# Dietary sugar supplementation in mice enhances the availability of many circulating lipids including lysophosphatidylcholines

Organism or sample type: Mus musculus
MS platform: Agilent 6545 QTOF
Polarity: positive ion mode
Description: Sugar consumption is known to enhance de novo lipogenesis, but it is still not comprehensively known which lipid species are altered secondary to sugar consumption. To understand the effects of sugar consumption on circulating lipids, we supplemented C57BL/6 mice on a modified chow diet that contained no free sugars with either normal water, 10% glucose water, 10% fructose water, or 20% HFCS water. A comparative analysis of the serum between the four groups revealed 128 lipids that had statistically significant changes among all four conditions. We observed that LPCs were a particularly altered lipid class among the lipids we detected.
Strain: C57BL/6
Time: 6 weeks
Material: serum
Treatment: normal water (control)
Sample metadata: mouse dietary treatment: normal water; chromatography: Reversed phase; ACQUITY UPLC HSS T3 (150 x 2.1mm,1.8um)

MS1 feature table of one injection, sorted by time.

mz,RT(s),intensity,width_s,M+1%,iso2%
588.8,39,3.5e2,4,-,-
412.9,40,2.6e2,3,-,-
390.9,41,2.9e2,3,-,-
529.4,41,3.6e2,2,-,-
528.4,43,2.8e2,3,-,-
214.9,45,3.3e2,10,-,-
764.8,46,2.5e2,3,-,-
804.5,46,3.5e2,5,-,-
412.9,51,2.9e2,7,-,-
760.5,51,3.5e2,13,-,-
529.4,51,3.4e2,10,-,-
616.5,51,2.8e2,8,-,-
764.8,53,3.8e2,5,-,-
588.8,53,3.1e2,12,-,-
1254.7,53,3.1e2,8,-,-
848.5,53,2.8e2,9,-,-
487.4,58,3.7e2,7,-,-
412.9,59,3.3e2,3,-,-
390.9,60,4.3e2,14,-,-
760.5,60,3.2e2,5,-,-
848.5,60,3.1e2,3,-,-
880.8,60,3.1e2,6,-,-
588.8,60,2.9e2,3,-,-
566.8,60,2.9e2,12,-,-
242.9,62,4.2e2,35,-,-
804.5,62,3.1e2,4,-,-
280.3,63,3.1e2,3,-,-
764.8,63,2.7e2,5,-,-
440.9,64,3.7e2,15,-,-
529.4,66,2.8e2,6,-,-
616.8,67,4.3e2,36,-,-
390.9,67,3.4e2,8,-,-
487.4,68,3.1e2,7,-,-
412.9,68,2.7e2,5,-,-
1452.7,70,3.2e2,3,-,-
760.5,72,3.3e2,3,-,-
848.5,73,3.1e2,5,-,-
243.1,76,6.6e2,8,-,-
1347.2,76,4.5e2,4,-,-
385.3,76,1.7e3,4,-,-
